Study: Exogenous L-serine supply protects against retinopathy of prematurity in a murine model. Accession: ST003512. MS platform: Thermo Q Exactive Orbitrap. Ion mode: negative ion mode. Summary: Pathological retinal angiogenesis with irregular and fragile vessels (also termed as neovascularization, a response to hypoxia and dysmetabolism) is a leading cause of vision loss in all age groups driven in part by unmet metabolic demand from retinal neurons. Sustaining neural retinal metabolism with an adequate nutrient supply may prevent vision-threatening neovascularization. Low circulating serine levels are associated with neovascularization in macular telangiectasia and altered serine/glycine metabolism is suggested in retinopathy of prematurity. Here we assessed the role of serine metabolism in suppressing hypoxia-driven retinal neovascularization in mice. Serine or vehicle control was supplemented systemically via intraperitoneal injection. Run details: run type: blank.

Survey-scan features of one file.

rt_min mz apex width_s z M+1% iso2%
6.87 148.9716 5.3e3 31 - - -
6.89 277.1432 8.0e3 33 - - -
6.91 129.0178 1.9e4 16 - - -
6.91 195.9044 1.1e4 83 - - -
6.91 195.0872 1.0e4 35 - - -
6.91 334.9372 8.6e3 39 - - -
6.91 312.8976 7.5e3 39 - - -
6.91 100.6807 6.7e3 31 - - -
6.91 188.0643 6.4e3 8 - - -
6.91 207.8639 6.2e3 15 - - -
6.94 94.0286 1.6e4 33 - - -
6.94 299.1475 1.5e4 89 - - -
6.94 170.0808 7.7e3 25 - - -
6.94 162.0294 7.2e3 24 - - -
6.94 258.1096 6.8e3 13 - - -
6.94 153.0291 6.3e3 28 - - -
6.94 254.1034 6.2e3 8 - - -
6.96 172.9974 8.2e3 16 - - -
6.96 337.8969 7.7e3 61 - - -
6.96 106.0033 6.5e3 8 - - -
6.96 154.9807 5.4e3 11 - - -
6.98 107.0553 1.6e4 23 - - -
6.98 221.9311 8.4e3 77 - - -
6.98 335.9006 8.2e3 23 - - -
6.98 84.7081 7.3e3 12 - - -
6.98 563.1093 6.0e3 9 - - -
7.00 116.9999 7.4e3 19 - - -
7.00 321.0998 5.9e3 19 - - -
7.00 684.2386 5.6e3 5 - - -
7.03 311.9003 9.2e3 44 - - -
7.05 220.1773 6.4e3 16 - - -
7.07 342.9964 7.9e3 19 - - -
7.07 337.9047 6.7e3 45 - - -
7.07 102.0547 6.6e3 12 - - -
7.07 196.9351 6.0e3 5 - - -
7.09 121.0280 1.8e4 67 - - -
7.09 107.0152 1.4e4 13 - - -
7.09 72.9918 6.8e3 8 - - -
7.09 145.0585 6.0e3 23 - - -
7.12 139.0055 2.1e4 159 - - -
7.12 121.0197 5.7e3 12 - - -
7.14 134.0426 8.8e3 23 - - -
7.14 135.9695 5.7e3 12 - - -
7.16 124.9899 1.4e4 12 - - -
7.16 151.9973 5.6e3 9 - - -
7.18 203.0753 5.9e3 11 - - -
7.20 190.0607 8.5e3 44 - - -
7.20 135.0185 6.6e3 21 - - -
7.20 226.0914 6.2e3 23 - - -
7.23 358.8790 9.8e3 104 - - -
7.23 163.1113 8.3e3 98 - - -
7.23 332.8826 7.0e3 31 - - -
7.23 254.1033 6.2e3 17 - - -
7.23 185.1103 6.2e3 12 - - -
7.23 294.1098 6.2e3 15 - - -
7.23 192.9018 5.8e3 11 - - -
7.25 94.9958 2.4e4 51 - - -
7.25 119.0389 7.9e3 77 - - -
7.25 353.2142 7.0e3 51 - - -
7.25 217.0910 6.5e3 12 - - -
7.25 154.9807 6.1e3 87 - - -
7.25 256.9132 5.8e3 19 - - -
7.25 83.0375 5.4e3 16 - - -
7.27 203.0559 8.7e3 47 - - -
7.27 296.1250 6.9e3 15 - - -
7.27 129.0906 6.9e3 15 - - -
7.29 115.9382 8.4e3 130 - - -
7.29 160.0864 8.0e3 43 - - -
7.29 574.9451 6.5e3 8 - - -
7.32 174.0851 8.5e3 47 - - -
7.32 293.1781 8.1e3 37 - - -
7.32 78.9577 5.8e3 11 - - -
7.32 101.0050 5.7e3 33 - - -
7.32 227.0924 5.5e3 17 - - -
7.34 174.0973 1.4e4 12 - - -
7.34 84.7087 9.4e3 12 - - -
7.34 106.0476 9.1e3 13 - - -
7.34 148.0694 8.2e3 59 - - -
7.34 175.0232 7.2e3 31 - - -
7.34 126.0658 6.5e3 9 - - -
7.36 117.0192 3.3e4 66 - - -
7.36 190.0800 8.2e3 35 - - -
7.36 120.0426 7.9e3 43 - - -
7.36 112.9842 6.9e3 47 - - -
7.36 82.0478 6.2e3 11 - - -
7.36 235.0723 5.8e3 17 - - -
7.36 164.0337 5.3e3 15 - - -
7.36 189.0403 5.3e3 15 - - -
7.38 136.0137 7.6e3 21 - - -
7.38 136.9899 7.4e3 24 - - -
7.38 168.0035 7.3e3 23 - - -
7.38 209.0818 5.6e3 12 - - -
7.40 135.0378 7.0e3 20 - - -
7.40 221.1029 6.4e3 12 - - -
7.45 134.8633 1.4e4 96 - - -
7.47 185.0552 3.4e4 20 - - -
7.47 121.0280 1.8e4 8 - - -
7.47 244.9597 1.1e4 25 - - -
7.47 337.1829 8.3e3 41 - - -
7.47 214.0913 7.4e3 78 - - -
7.47 203.0672 6.6e3 19 - - -
7.47 258.0982 6.5e3 11 - - -
7.47 233.9833 5.2e3 23 - - -
7.49 207.0107 1.5e4 160 - - -
7.49 342.9966 7.6e3 15 - - -
7.49 129.0906 5.9e3 12 - - -
7.49 106.0033 5.2e3 24 - - -
7.52 135.9695 8.5e3 84 - - -
7.52 241.1193 8.4e3 46 - - -
7.52 281.1143 7.5e3 27 - - -
7.52 100.6811 7.3e3 56 - - -
7.52 144.0188 7.1e3 16 - - -
7.52 136.8616 6.6e3 13 - - -
7.52 115.5776 6.4e3 135 - - -
7.52 191.0753 6.4e3 49 - - -
7.52 314.8721 6.1e3 13 - - -
7.52 906.1191 6.1e3 13 - - -
7.52 220.1774 6.1e3 9 - - -
7.52 629.2511 6.0e3 95 - - -
7.54 197.9924 1.7e4 114 - - -
7.54 323.1673 9.4e3 116 - - -
7.54 267.2317 8.0e3 61 - - -
7.54 109.0029 8.0e3 16 - - -
7.54 500.1502 8.0e3 11 - - -
7.54 124.0582 6.8e3 25 - - -
7.54 300.9029 6.6e3 31 - - -
7.54 110.0708 6.3e3 17 - - -
7.54 172.9275 5.4e3 17 - - -
7.54 328.1821 5.3e3 11 - - -
7.56 119.0348 1.3e4 24 - - -
7.56 347.0422 9.2e3 31 - - -
7.56 137.0534 8.3e3 50 - - -
7.56 129.0443 7.9e3 39 - - -
7.56 134.8647 7.5e3 53 - - -
7.56 111.0378 6.3e3 15 - - -
7.58 121.0280 1.6e4 12 - - -
7.58 134.0457 1.5e4 21 - - -
7.58 96.0441 8.5e3 25 - - -
7.58 205.1080 6.4e3 34 - - -
7.58 210.9301 6.3e3 17 - - -
7.58 197.9961 5.3e3 13 - - -
7.61 137.0705 8.8e3 26 - - -
7.61 115.0498 7.8e3 57 - - -
7.61 203.0753 5.3e3 19 - - -
7.63 301.9991 2.3e4 15 - - -
7.63 201.1117 1.7e4 16 - - -
7.63 198.9788 1.4e4 12 - - -
7.63 170.9953 1.3e4 12 - - -
7.63 183.0102 8.5e3 75 - - -
7.63 332.8828 6.5e3 20 - - -
7.65 84.7073 1.3e4 32 - - -
7.65 88.4895 1.1e4 19 - - -
7.65 335.9006 1.1e4 20 - - -
7.65 253.1194 9.9e3 47 - - -
7.65 258.1098 8.0e3 9 - - -
7.65 157.3140 8.0e3 115 - - -
7.65 173.0647 7.2e3 25 - - -
7.65 196.9352 7.1e3 16 - - -
7.65 78.3541 6.5e3 61 - - -
7.65 258.0984 5.5e3 7 - - -
7.67 150.0157 1.1e4 12 - - -
7.67 254.1146 5.6e3 21 - - -
7.69 114.9003 7.3e3 32 - - -
7.69 154.9889 6.6e3 11 - - -
7.69 164.0338 6.3e3 36 - - -
7.69 235.1690 6.2e3 11 - - -
7.72 181.0716 7.6e3 65 - - -
7.74 187.1073 1.5e4 75 - - -
7.74 294.1097 8.1e3 20 - - -
7.74 171.8461 7.3e3 8 - - -
7.74 93.0274 6.5e3 18 - - -
7.74 109.0029 5.6e3 11 - - -
7.76 169.8480 2.5e4 11 - - -
7.76 80.9155 2.4e4 8 - - -
7.76 167.8500 1.7e4 11 - - -
7.76 178.8139 1.1e4 9 - - -
7.76 574.9201 6.5e3 8 - - -
7.76 129.0906 6.4e3 53 - - -
7.78 78.9176 1.9e4 10 - - -
7.78 107.0149 1.2e4 41 - - -
7.81 84.7079 9.4e3 29 - - -
7.81 69.9171 6.8e3 122 - - -
7.81 115.0386 6.7e3 43 - - -
7.83 256.9597 3.2e4 14 - - -
7.83 135.0662 3.1e4 30 - - -
7.83 370.8673 1.6e4 26 - - -
7.83 153.0289 1.4e4 11 - - -
7.83 69.0081 1.3e4 24 - - -
7.83 162.0293 1.2e4 14 - - -
7.83 334.9371 1.2e4 49 - - -
7.83 134.0456 1.2e4 10 - - -
7.83 176.8157 1.0e4 11 - - -
7.83 177.0402 9.9e3 23 - - -
7.83 114.0182 9.4e3 47 - - -
7.83 244.0826 9.0e3 39 - - -
7.83 190.0606 9.0e3 18 - - -
7.83 135.0185 9.0e3 18 - - -
7.83 149.0341 8.4e3 36 - - -
7.83 109.0505 7.3e3 22 - - -
7.83 186.0407 5.3e3 29 - - -
7.85 191.0752 7.0e3 10 - - -
7.88 127.0750 3.1e4 15 - - -
7.88 106.0201 2.8e4 26 - - -
7.88 179.0334 2.1e4 14 - - -
7.88 135.0436 1.1e4 12 - - -
7.90 152.0007 6.6e3 10 - - -
7.90 462.3063 5.3e3 178 - - -
7.92 342.9965 6.8e3 51 - - -
7.95 223.7968 7.5e3 27 - - -
7.97 106.0596 3.1e4 26 - - -
7.97 94.9962 2.3e4 19 - - -
7.97 294.8869 1.1e4 108 - - -
7.97 245.0419 6.2e3 62 - - -
7.99 198.9896 1.1e4 56 - - -
7.99 119.0394 6.8e3 12 - - -
7.99 312.8977 6.6e3 52 - - -
7.99 112.9842 5.9e3 38 - - -
7.99 151.0246 5.6e3 11 - - -
7.99 128.9378 5.6e3 8 - - -
8.01 168.0763 7.9e3 25 - - -
8.01 136.9899 6.1e3 51 - - -
8.04 106.0033 5.2e3 26 - - -
8.06 137.9852 1.0e4 8 - - -
8.06 335.9008 7.2e3 52 - - -
8.06 116.9999 6.2e3 67 - - -
8.06 76.9566 5.8e3 11 - - -
8.08 130.0858 8.0e3 16 - - -
8.08 78.3854 7.7e3 37 - - -
8.08 322.8849 5.3e3 25 - - -
8.11 292.7658 6.5e3 11 - - -
8.13 117.0192 1.9e4 37 - - -
8.13 107.0153 7.9e3 11 - - -
8.13 146.0458 7.2e3 73 - - -
8.13 192.0763 7.0e3 33 - - -
8.13 141.0191 7.0e3 63 - - -
8.13 185.1103 6.0e3 29 - - -
8.15 327.1896 8.1e3 60 - - -
8.17 136.8616 8.7e3 25 - - -
8.17 136.0137 7.3e3 37 - - -
8.17 240.0990 6.8e3 22 - - -
8.17 226.1084 6.2e3 56 - - -
8.17 197.9962 5.8e3 49 - - -
8.17 235.1690 5.6e3 19 - - -
8.20 199.0362 2.7e4 12 - - -
8.20 114.9003 8.7e3 32 - - -
8.20 283.0299 7.9e3 37 - - -
8.20 337.8969 6.5e3 82 - - -
8.22 132.8663 2.4e4 39 - - -
8.22 207.0284 8.5e3 15 - - -
8.22 187.8650 8.0e3 31 - - -
8.22 249.0164 7.2e3 16 - - -
8.22 221.9309 6.9e3 44 - - -
8.22 226.0833 6.5e3 44 - - -
8.22 353.9541 6.3e3 60 - - -
8.22 279.2317 5.9e3 85 - - -
8.22 186.0658 5.8e3 22 - - -
8.22 119.0475 5.5e3 25 - - -
8.22 311.2943 5.4e3 41 - - -
8.22 199.0804 5.4e3 20 - - -
8.24 143.0349 1.5e4 45 - - -
8.24 222.0771 8.4e3 45 - - -
8.24 152.0814 5.6e3 41 - - -
8.24 157.0855 5.4e3 14 - - -
8.27 124.0059 1.4e4 58 - - -
8.27 207.8285 1.3e4 33 - - -
8.27 185.8667 6.9e3 34 - - -
8.27 134.8647 6.3e3 11 - - -
8.29 94.9626 2.3e4 34 - - -
8.29 174.9606 1.7e4 96 - - -
8.29 172.9151 1.2e4 68 - - -
8.29 168.0036 6.7e3 107 - - -
8.29 314.8722 6.5e3 29 - - -
8.29 101.0231 5.6e3 8 - - -
8.29 175.0417 5.2e3 28 - - -
8.31 121.0280 1.7e4 62 - - -
8.31 192.9017 6.1e3 33 - - -
8.31 267.2317 5.6e3 135 - - -
8.33 129.0179 2.1e4 15 - - -
8.33 198.8635 1.9e4 116 - - -
8.33 191.0182 1.5e4 16 - - -
8.33 294.7638 7.5e3 29 - - -
8.36 186.1120 1.2e4 18 - - -
8.36 136.9350 9.7e3 82 - - -
8.36 304.9266 9.0e3 116 - - -
8.36 203.0811 7.2e3 12 - - -
8.36 221.7991 6.8e3 48 - - -
8.36 300.9030 6.6e3 26 - - -
8.38 172.9975 1.0e4 95 - - -
8.38 72.9918 8.7e3 40 - - -
8.38 203.0560 6.4e3 29 - - -
8.38 353.2144 5.4e3 25 - - -
8.40 107.0548 1.1e4 58 - - -
8.40 175.0233 5.3e3 20 - - -
8.43 170.0808 5.5e3 69 - - -
8.47 313.8093 1.4e4 14 - - -
8.47 172.9162 9.1e3 8 - - -
8.47 396.8637 6.1e3 78 - - -
8.47 136.0137 5.7e3 58 - - -
8.49 226.8747 1.9e4 14 - - -
8.49 471.1169 1.1e4 22 - - -
8.49 172.9975 1.0e4 15 - - -
8.49 207.8638 9.9e3 20 - - -
8.49 317.8024 8.5e3 8 - - -
8.49 293.1782 7.0e3 15 - - -
8.49 214.1085 6.3e3 10 - - -
8.49 119.0394 6.1e3 8 - - -
8.52 186.9319 2.6e4 12 - - -
8.52 139.9366 2.3e4 12 - - -
8.52 226.8717 1.9e4 12 - - -
8.52 111.9361 1.6e4 14 - - -
8.52 200.9104 1.4e4 14 - - -
8.52 228.8699 1.3e4 11 - - -
8.52 224.9291 1.2e4 11 - - -
8.52 290.9011 6.5e3 11 - - -
8.52 141.9361 5.9e3 8 - - -
8.52 67.0291 5.3e3 16 - - -
8.54 71.0126 2.3e4 12 - - -
8.54 105.0180 8.3e3 23 - - -
8.54 130.0858 7.6e3 25 - - -
8.54 273.8695 5.2e3 8 - - -
8.56 106.0195 2.3e4 42 - - -
8.56 78.3854 6.2e3 8 - - -
8.56 244.0828 5.5e3 12 - - -
8.58 88.4891 6.5e3 85 - - -
8.58 154.0561 5.6e3 8 - - -
8.61 156.9428 2.5e4 14 - - -
8.61 264.0991 7.2e3 22 - - -
8.61 277.1432 6.8e3 15 - - -
8.61 179.0923 5.9e3 14 - - -
8.61 176.0927 5.7e3 50 - - -
8.61 354.8645 5.7e3 11 - - -
8.63 149.0454 3.0e4 5 - - -
8.63 167.0196 1.3e4 10 - - -
8.63 192.9018 6.7e3 10 - - -
8.63 188.0813 5.1e3 15 - - -
8.65 205.8312 2.3e4 7 - - -
8.65 203.8330 2.1e4 7 - - -
8.65 157.9876 5.9e3 16 - - -
8.67 117.0192 1.6e4 18 - - -
8.67 109.0029 6.6e3 22 - - -
8.67 219.0873 5.9e3 19 - - -
8.67 119.0429 5.4e3 14 - - -
8.67 106.0033 5.1e3 25 - - -
8.70 204.9333 6.9e3 22 - - -
8.70 176.0643 6.1e3 11 - - -
8.70 149.0817 5.3e3 26 - - -
8.72 93.0445 1.4e4 14 - - -
8.72 227.7921 8.0e3 17 - - -
8.72 152.9376 5.8e3 11 - - -
8.74 137.0341 3.0e4 16 - - -
8.74 94.0398 7.2e3 14 - - -
8.74 192.0763 6.0e3 14 - - -
8.74 220.1774 5.7e3 8 - - -
8.77 92.9267 3.2e4 8 - - -
8.77 94.9238 2.3e4 8 - - -
8.77 252.9772 2.2e4 12 - - -
8.77 138.8586 1.7e4 12 - - -
8.77 319.0064 1.2e4 15 - - -
8.77 212.9270 1.1e4 12 - - -
8.77 268.9001 9.0e3 15 - - -
8.77 222.9667 7.1e3 10 - - -
8.77 257.8179 6.6e3 6 - - -
8.77 180.9246 5.6e3 5 - - -
8.77 280.9365 5.4e3 14 - - -
8.77 249.0881 5.3e3 15 - - -
8.79 241.0290 1.9e4 12 - - -
8.79 96.9683 1.9e4 10 - - -
8.79 220.9696 1.8e4 12 - - -
8.79 224.8021 1.8e4 18 - - -
8.79 287.9102 1.7e4 12 - - -
8.79 230.9152 1.6e4 11 - - -
8.79 364.8877 1.4e4 15 - - -
8.79 226.8000 1.1e4 18 - - -
8.79 293.0273 1.0e4 12 - - -
8.79 312.9070 8.8e3 7 - - -
8.79 289.9072 7.2e3 12 - - -
8.79 243.0262 6.2e3 10 - - -
8.79 270.8971 6.2e3 8 - - -
8.79 252.8970 6.1e3 5 - - -
8.79 251.9799 5.8e3 8 - - -
8.79 366.8846 5.8e3 14 - - -
8.79 328.9576 5.7e3 10 - - -
8.79 330.9176 5.5e3 6 - - -
8.81 193.0127 7.7e3 18 - - -
8.81 215.0314 6.8e3 12 - - -
8.84 225.7944 2.8e4 19 - - -
8.86 216.8289 2.8e4 44 - - -
8.88 218.8268 6.0e3 40 - - -
8.88 274.8794 5.5e3 50 - - -
8.90 163.0234 8.4e3 55 - - -
8.90 137.0535 5.7e3 41 - - -
8.93 94.9622 2.2e4 7 - - -
8.93 78.3846 7.0e3 26 - - -
8.95 216.9203 1.1e4 16 - - -
8.95 141.0654 7.9e3 10 - - -
8.95 84.7074 6.8e3 32 - - -
8.95 312.8976 6.8e3 43 - - -
8.95 215.0672 5.3e3 22 - - -
8.97 94.9963 2.0e4 21 - - -
8.97 172.9984 1.0e4 19 - - -
